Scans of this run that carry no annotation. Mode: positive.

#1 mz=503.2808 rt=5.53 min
MZ  abundance
145.095  4
171.137  4
247.171  5
313.295  4
417.130  4
427.221  4
440.155  5
485.314  4
501.313  9
503.281  100

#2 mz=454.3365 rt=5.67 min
MZ  abundance
199.167  100
200.171  14
437.311  18
454.333  10

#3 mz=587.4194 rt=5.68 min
MZ  abundance
133.084  6
199.167  100
200.171  11
569.389  21
570.394  7
587.419  19

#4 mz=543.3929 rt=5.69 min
MZ  abundance
133.084  4
199.167  100
200.171  13
525.362  19
526.367  5
543.393  8

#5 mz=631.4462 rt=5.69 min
MZ  abundance
89.058  5
133.084  6
199.167  100
200.171  13
613.416  10
631.445  13

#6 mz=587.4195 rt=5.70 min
MZ  abundance
89.058  5
133.083  4
199.167  100
200.171  14
569.390  17
570.393  7
587.421  13

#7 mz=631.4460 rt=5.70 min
MZ  abundance
89.058  5
133.084  6
199.167  100
200.171  12
613.417  13
631.445  18

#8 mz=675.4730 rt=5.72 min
MZ  abundance
89.058  5
133.084  6
199.167  100
200.169  12
657.444  8
675.472  16

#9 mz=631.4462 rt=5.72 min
MZ  abundance
89.057  6
133.084  5
199.167  100
200.170  14
613.415  10
631.445  18

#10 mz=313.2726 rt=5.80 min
MZ  abundance
79.048  9
123.112  8
167.016  7
195.118  9
239.239  6
244.953  6
279.228  7
295.228  10
296.228  6
313.271  100

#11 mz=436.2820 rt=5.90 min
MZ  abundance
93.068  42
177.166  59
235.207  36
245.185  40
297.201  44
317.205  100
357.224  90
377.225  68
378.236  53
436.286  71

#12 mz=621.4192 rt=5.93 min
MZ  abundance
245.935  9
287.947  9
289.942  8
331.951  8
393.970  8
475.995  8
477.986  10
540.004  24
558.016  8
621.419  100

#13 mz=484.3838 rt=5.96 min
MZ  abundance
89.058  51
133.084  35
155.011  8
177.111  15
221.136  12
229.216  10
327.202  34
467.356  100
468.356  28
484.387  81

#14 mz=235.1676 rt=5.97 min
MZ  abundance
123.044  2
138.087  1
163.073  1
177.095  1
179.104  21
180.110  3
193.081  1
219.138  4
229.922  1
235.167  100

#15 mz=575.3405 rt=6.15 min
MZ  abundance
89.058  25
131.069  10
133.085  45
155.098  15
177.110  25
210.118  10
247.204  13
451.236  10
573.357  24
575.339  100

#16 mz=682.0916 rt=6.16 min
MZ  abundance
89.058  99
133.083  92
177.110  52
188.104  21
247.205  29
451.229  28
679.434  40
680.100  56
680.434  72
682.090  100

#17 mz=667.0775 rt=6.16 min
MZ  abundance
85.100  30
89.059  100
133.082  69
166.088  27
177.109  33
221.136  27
247.205  27
660.085  27
665.427  56
667.073  87

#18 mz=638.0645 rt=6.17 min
MZ  abundance
89.058  100
133.084  78
177.109  66
188.101  33
451.232  31
630.398  29
635.339  30
636.068  46
636.406  39
638.060  47

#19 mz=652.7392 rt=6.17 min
MZ  abundance
89.058  64
133.084  92
177.110  56
210.114  19
221.134  24
247.203  22
291.231  19
650.747  40
651.083  24
652.733  100

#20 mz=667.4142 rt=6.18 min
MZ  abundance
89.058  70
133.084  84
166.089  27
177.111  42
221.136  29
291.231  26
660.086  32
665.420  37
665.758  44
667.409  100

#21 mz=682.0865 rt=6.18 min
MZ  abundance
89.058  98
133.083  100
166.089  39
177.110  66
247.204  41
407.203  30
674.756  38
680.106  66
680.431  75
682.085  98

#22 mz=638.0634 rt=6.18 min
MZ  abundance
85.100  31
89.058  86
127.145  29
133.084  94
177.110  72
221.137  51
247.204  34
636.069  46
636.402  56
638.060  100

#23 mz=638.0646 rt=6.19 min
MZ  abundance
89.058  62
133.084  69
144.074  23
177.110  60
221.137  27
291.230  24
630.730  24
636.072  41
636.405  50
638.057  100

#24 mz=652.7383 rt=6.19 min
MZ  abundance
89.058  84
133.084  100
166.089  20
177.110  54
221.134  29
645.071  21
645.408  25
650.748  54
651.085  37
652.736  89

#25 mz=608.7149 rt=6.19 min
MZ  abundance
85.100  28
89.058  86
121.063  27
133.084  100
144.075  28
155.097  32
177.110  81
291.232  29
607.060  28
608.706  65

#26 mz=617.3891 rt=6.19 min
MZ  abundance
85.100  22
89.058  95
121.062  28
124.079  31
133.084  100
177.110  58
221.138  31
247.203  24
291.230  28
540.004  26

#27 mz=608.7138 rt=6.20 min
MZ  abundance
85.100  35
89.058  100
133.084  99
165.089  23
177.111  61
221.137  24
291.229  37
606.723  38
607.053  23
608.707  84

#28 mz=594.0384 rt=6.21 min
MZ  abundance
85.100  37
87.043  24
89.058  78
121.062  27
133.084  100
166.089  30
177.111  49
210.116  28
291.228  23
594.031  59

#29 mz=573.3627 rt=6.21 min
MZ  abundance
85.100  24
87.042  22
89.058  83
121.063  28
124.079  36
133.084  100
165.088  27
177.110  65
199.123  23
221.137  28

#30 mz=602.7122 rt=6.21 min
MZ  abundance
85.100  26
89.058  77
121.062  22
124.079  24
133.084  100
146.092  19
177.110  66
199.124  22
221.137  38
291.230  27

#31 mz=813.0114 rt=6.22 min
MZ  abundance
87.042  7
89.058  18
133.085  30
177.109  21
221.135  11
247.203  15
291.231  16
810.536  39
811.033  49
813.012  100

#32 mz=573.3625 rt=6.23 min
MZ  abundance
85.099  26
87.043  20
89.058  87
121.062  31
133.084  100
155.097  19
165.089  20
177.110  62
221.135  24
247.205  25

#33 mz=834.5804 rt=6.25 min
MZ  abundance
89.058  8
133.083  10
227.199  100
228.202  14
834.580  46

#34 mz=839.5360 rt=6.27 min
MZ  abundance
89.059  1
133.085  1
227.198  8
228.202  5
639.359  1
835.583  4
836.587  2
837.505  1
838.003  1
839.536  100

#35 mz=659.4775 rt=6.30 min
MZ  abundance
89.058  5
133.084  7
227.199  100
228.202  15
641.448  11
642.451  4
659.477  18

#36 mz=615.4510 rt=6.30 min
MZ  abundance
89.058  4
133.084  5
227.199  100
228.202  15
597.421  13
598.424  5
615.451  14

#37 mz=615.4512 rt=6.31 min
MZ  abundance
89.058  4
133.084  5
227.199  100
228.202  15
597.421  18
598.425  6
615.450  18

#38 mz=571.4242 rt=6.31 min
MZ  abundance
133.084  4
227.199  100
228.202  15
553.394  16
554.398  5
571.424  10

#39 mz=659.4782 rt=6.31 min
MZ  abundance
89.058  6
133.085  6
227.199  100
228.202  15
641.448  10
659.477  18

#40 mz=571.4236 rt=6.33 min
MZ  abundance
133.084  4
227.199  100
228.202  15
553.394  15
554.398  5
571.424  10

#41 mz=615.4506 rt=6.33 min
MZ  abundance
133.084  5
227.199  100
228.202  15
597.421  13
598.424  5
615.451  14

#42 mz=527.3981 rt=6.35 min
MZ  abundance
227.199  100
228.202  14
509.368  18
510.371  5
527.398  5

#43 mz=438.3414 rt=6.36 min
MZ  abundance
227.199  100
228.202  16
421.314  12

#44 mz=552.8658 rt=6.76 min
MZ  abundance
117.053  10
133.085  19
227.198  49
228.200  13
255.229  100
256.233  22
544.366  11
550.086  8
551.267  35
551.316  12

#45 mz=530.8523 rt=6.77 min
MZ  abundance
89.059  8
133.083  11
177.111  11
255.229  100
256.236  14
520.357  6
522.337  6
522.838  6
529.349  5
530.851  5

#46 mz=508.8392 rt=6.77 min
MZ  abundance
85.099  5
89.058  14
133.084  12
177.110  7
255.230  100
256.233  18
497.840  4
500.336  4
507.294  12

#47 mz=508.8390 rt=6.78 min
MZ  abundance
89.058  17
133.083  12
177.110  6
211.201  5
255.231  100
256.233  16
500.323  9
507.291  8

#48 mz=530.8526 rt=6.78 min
MZ  abundance
89.058  26
133.084  10
177.108  7
210.114  6
254.143  6
255.230  100
256.233  19
522.338  16
522.849  7
529.341  9

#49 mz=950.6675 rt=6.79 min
MZ  abundance
89.057  5
133.083  7
255.230  100
256.234  17
950.662  38

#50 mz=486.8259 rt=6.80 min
MZ  abundance
89.057  5
133.082  9
177.111  5
211.203  5
255.229  100
256.233  16

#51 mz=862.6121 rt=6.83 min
MZ  abundance
89.058  6
133.084  10
255.231  100
256.233  16
862.613  53

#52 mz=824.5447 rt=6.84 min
MZ  abundance
255.230  3
256.234  3
595.331  3
820.590  2
824.545  100

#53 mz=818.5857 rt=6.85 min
MZ  abundance
89.058  7
133.084  7
255.230  100
256.234  16
801.563  6
818.586  79

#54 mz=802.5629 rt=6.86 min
MZ  abundance
89.058  7
133.083  7
255.230  100
256.233  15
802.562  7

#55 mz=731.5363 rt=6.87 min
MZ  abundance
89.058  5
133.084  6
255.230  100
256.234  17
713.508  6
731.537  15

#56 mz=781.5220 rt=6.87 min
MZ  abundance
779.515  100
781.522  10

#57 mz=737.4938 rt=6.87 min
MZ  abundance
735.488  100
737.494  10

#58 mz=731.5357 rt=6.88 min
MZ  abundance
89.058  5
133.084  6
255.230  100
256.233  17
713.506  10
731.536  26

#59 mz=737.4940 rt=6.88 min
MZ  abundance
735.488  100
737.495  10

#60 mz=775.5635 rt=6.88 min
MZ  abundance
89.058  6
133.084  8
255.230  100
256.234  16
757.533  4
775.562  16

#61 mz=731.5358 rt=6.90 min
MZ  abundance
89.058  4
133.084  7
255.230  100
256.233  17
713.507  6
731.535  15

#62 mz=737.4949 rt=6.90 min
MZ  abundance
735.488  100
737.492  10

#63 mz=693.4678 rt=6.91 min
MZ  abundance
691.461  100
693.468  10

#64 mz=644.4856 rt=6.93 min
MZ  abundance
89.058  4
255.230  100
256.233  17
625.453  11
642.479  37

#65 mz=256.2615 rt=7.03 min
MZ  abundance
83.085  4
95.084  9
197.994  5
198.122  4
217.084  5
256.262  100

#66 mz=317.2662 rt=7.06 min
MZ  abundance
83.019  5
85.100  6
95.088  10
109.100  8
125.133  5
211.203  12
255.230  100
256.230  27
298.314  6

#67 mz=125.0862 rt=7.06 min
MZ  abundance
83.059  64
84.039  14
125.082  100

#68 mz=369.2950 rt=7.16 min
MZ  abundance
97.098  20
109.097  9
161.128  9
165.161  8
175.143  8
211.144  7
309.213  8
367.197  8
367.292  8
369.296  100

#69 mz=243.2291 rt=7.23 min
MZ  abundance
85.100  42
86.108  9
97.103  7
101.056  10
103.081  7
117.090  9
121.099  10
141.165  7
153.124  12
243.232  100

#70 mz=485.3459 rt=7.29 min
MZ  abundance
80.047  6
98.976  4
99.078  4
113.053  4
229.130  4
327.224  3
421.778  4
482.367  8
483.322  15
485.342  100

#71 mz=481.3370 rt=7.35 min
MZ  abundance
89.058  26
133.083  15
177.108  7
199.122  5
283.261  100
284.266  21

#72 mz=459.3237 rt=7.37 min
MZ  abundance
87.041  4
89.058  26
102.067  4
133.083  19
134.085  4
177.111  13
283.261  100
284.261  14
457.352  7

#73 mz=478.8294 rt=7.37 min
MZ  abundance
89.057  7
133.083  16
177.110  5
199.126  4
283.262  100
284.264  21

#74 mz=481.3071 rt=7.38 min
MZ  abundance
89.058  9
133.084  11
177.109  5
239.236  2
283.261  47
284.265  11
481.306  100

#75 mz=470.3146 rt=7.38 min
MZ  abundance
95.082  5
123.116  5
133.083  5
239.235  5
283.261  100
284.264  16
470.318  16

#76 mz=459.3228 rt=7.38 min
MZ  abundance
87.041  4
89.058  21
102.066  5
133.083  20
155.098  7
177.109  10
199.123  4
239.239  5
283.260  100
284.265  23

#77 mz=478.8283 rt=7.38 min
MZ  abundance
80.053  5
89.058  8
133.085  19
177.113  6
240.234  4
283.261  100
284.263  18

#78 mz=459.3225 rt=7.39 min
MZ  abundance
87.041  4
89.058  24
109.099  4
131.064  4
133.084  25
177.112  9
239.235  8
283.261  100
284.265  18
310.309  5

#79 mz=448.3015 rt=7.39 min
MZ  abundance
81.069  11
83.084  9
89.057  14
98.983  15
136.075  8
182.080  8
210.118  8
239.244  8
283.260  100
284.265  31

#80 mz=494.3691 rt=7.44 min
MZ  abundance
89.059  7
121.099  8
133.085  7
177.110  10
255.230  100
256.237  15
309.282  7
452.067  5
475.374  6
494.370  37

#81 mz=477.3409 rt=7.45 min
MZ  abundance
82.063  7
117.051  7
119.083  5
173.133  6
255.107  6
255.231  100
256.231  21
283.260  19
348.285  6
461.353  6

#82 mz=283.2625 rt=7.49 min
MZ  abundance
83.084  10
85.102  2
97.097  2
103.071  2
109.100  2
123.122  3
139.109  3
181.152  2
236.871  2
283.260  100

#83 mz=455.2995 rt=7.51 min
MZ  abundance
124.080  10
125.130  9
134.086  10
166.940  7
203.069  7
219.971  8
228.085  7
255.224  9
347.180  11
455.300  100

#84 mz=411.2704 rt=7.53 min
MZ  abundance
113.093  3
177.164  4
211.166  2
229.196  2
294.312  3
341.299  3
353.309  3
393.250  3
409.223  2
411.266  100

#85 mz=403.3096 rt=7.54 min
MZ  abundance
120.076  12
133.083  5
166.085  8
173.097  12
255.232  25
283.262  100
284.263  13
383.331  6
387.317  5
401.295  6

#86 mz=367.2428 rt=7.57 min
MZ  abundance
110.102  5
119.047  8
123.115  28
163.150  7
224.101  10
235.208  6
251.085  6
365.280  7
367.245  100

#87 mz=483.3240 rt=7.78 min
MZ  abundance
97.100  7
109.099  5
126.088  4
139.144  4
313.271  5
323.329  5
481.271  5
481.351  100
483.329  40

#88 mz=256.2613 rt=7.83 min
MZ  abundance
77.959  3
83.080  7
136.084  4
157.100  5
195.136  3
256.260  100

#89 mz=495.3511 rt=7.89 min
MZ  abundance
89.058  23
133.084  19
177.110  12
221.137  4
311.293  100
312.297  23

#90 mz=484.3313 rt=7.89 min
MZ  abundance
89.058  13
95.082  6
165.172  6
177.106  6
267.267  5
276.160  5
311.292  100
312.295  21
351.206  5
377.211  5

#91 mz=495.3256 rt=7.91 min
MZ  abundance
89.059  18
133.084  19
177.109  10
311.293  88
312.296  18
495.322  100

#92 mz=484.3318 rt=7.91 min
MZ  abundance
89.059  11
133.084  5
267.265  8
311.293  100
312.297  22

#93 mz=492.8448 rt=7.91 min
MZ  abundance
89.058  11
133.084  16
177.109  5
311.292  100
312.296  14

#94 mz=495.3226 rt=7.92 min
MZ  abundance
89.058  6
133.084  11
177.109  4
199.124  2
221.140  3
267.267  2
311.292  35
312.297  10
495.323  100

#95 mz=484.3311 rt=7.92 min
MZ  abundance
85.103  5
89.057  9
95.084  6
133.085  4
267.270  7
311.292  100
312.297  23
313.299  4

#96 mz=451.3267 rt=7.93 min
MZ  abundance
89.058  25
98.982  8
102.067  6
133.085  27
155.097  6
177.114  10
221.138  8
267.268  4
311.292  100
312.295  22

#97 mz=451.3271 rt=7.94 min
MZ  abundance
89.057  25
131.068  6
133.082  19
177.113  6
221.136  9
265.164  4
267.262  9
311.294  100
312.296  24

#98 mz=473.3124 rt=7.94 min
MZ  abundance
87.043  5
89.058  17
133.086  16
177.110  9
309.272  5
311.293  100
312.294  23
473.315  53

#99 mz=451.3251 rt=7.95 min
MZ  abundance
89.059  16
124.079  10
131.068  7
133.083  26
177.111  11
183.173  6
221.136  8
267.270  10
311.293  100
312.297  28

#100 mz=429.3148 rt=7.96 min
MZ  abundance
89.058  68
95.085  13
133.081  17
165.089  13
171.139  15
177.109  19
221.134  21
311.247  11
311.293  100
312.297  48

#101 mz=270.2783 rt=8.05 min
MZ  abundance
84.077  6
97.098  6
111.108  7
151.082  5
163.111  10
212.079  7
233.218  6
270.276  100

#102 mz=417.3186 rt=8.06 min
MZ  abundance
109.100  5
140.141  5
170.102  6
283.259  100
284.269  40
285.263  11
353.273  5
355.341  7
415.227  9
415.358  7

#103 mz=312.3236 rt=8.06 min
MZ  abundance
85.100  2
87.045  1
88.073  2
89.077  1
93.068  2
95.081  1
135.115  1
251.776  1
310.301  3
312.324  100

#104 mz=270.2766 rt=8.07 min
MZ  abundance
111.114  9
211.174  5
242.884  7
252.260  7
270.280  100

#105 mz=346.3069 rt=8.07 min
MZ  abundance
81.034  11
81.068  7
86.094  8
87.098  12
138.089  5
167.141  9
188.088  7
283.269  6
328.943  11
346.310  100

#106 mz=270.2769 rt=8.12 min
MZ  abundance
84.079  2
97.098  1
151.141  1
181.061  1
237.199  1
251.200  1
270.277  100

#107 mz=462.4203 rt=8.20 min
MZ  abundance
227.199  5
311.291  100
312.297  30
418.357  5
462.427  11

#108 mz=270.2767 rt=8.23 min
MZ  abundance
83.081  4
99.113  5
113.060  6
148.085  5
149.133  4
195.103  5
209.033  4
213.118  4
231.129  4
270.276  100

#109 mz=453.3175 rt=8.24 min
MZ  abundance
98.981  51
147.111  51
162.068  49
187.036  98
236.244  51
257.259  100
293.149  51
338.292  58
451.323  56
451.361  84

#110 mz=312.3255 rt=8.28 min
MZ  abundance
153.134  4
195.129  3
200.189  3
268.277  5
270.273  3
275.236  4
287.717  3
310.274  4
310.314  5
312.323  100

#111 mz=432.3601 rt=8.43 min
MZ  abundance
98.982  85
135.078  18
151.073  68
152.079  31
164.082  26
189.089  25
191.103  86
192.104  31
414.350  16
432.358  100

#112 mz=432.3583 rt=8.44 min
MZ  abundance
98.982  61
151.074  24
164.080  35
165.087  8
189.093  10
191.104  100
192.109  10
325.315  12
415.363  10
432.363  84

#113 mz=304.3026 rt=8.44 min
MZ  abundance
91.049  12
193.037  6
207.098  4
224.052  5
235.094  8
285.029  5
302.299  5
304.298  100

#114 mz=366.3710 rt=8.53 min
MZ  abundance
99.043  4
129.030  5
142.118  5
149.131  6
176.132  6
231.150  5
275.274  6
324.322  13
364.299  5
366.371  100

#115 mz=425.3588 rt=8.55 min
MZ  abundance
81.068  3
132.098  2
157.055  2
165.088  3
187.150  2
191.109  3
387.296  2
423.310  15
423.371  4
425.356  100

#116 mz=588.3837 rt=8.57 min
MZ  abundance
115.109  15
117.089  26
173.152  16
174.142  8
175.131  10
199.168  8
227.199  34
311.293  14
585.911  12
588.386  100

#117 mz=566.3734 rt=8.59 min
MZ  abundance
145.096  6
227.200  77
228.204  7
310.307  8
311.293  20
312.294  10
563.387  8
563.889  13
564.469  6
566.375  100

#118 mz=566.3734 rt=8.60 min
MZ  abundance
199.130  5
227.201  15
282.277  8
309.282  7
311.293  27
541.378  6
563.368  7
564.401  7
564.440  7
566.373  100

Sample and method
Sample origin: Homo sapiens
MS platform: maXis impact HD
Method: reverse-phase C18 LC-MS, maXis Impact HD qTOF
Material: stool (fecal swab)
Extract: 90% ethanol-water
Dataset: American Gut Phase 1 - Metabolomics
Repository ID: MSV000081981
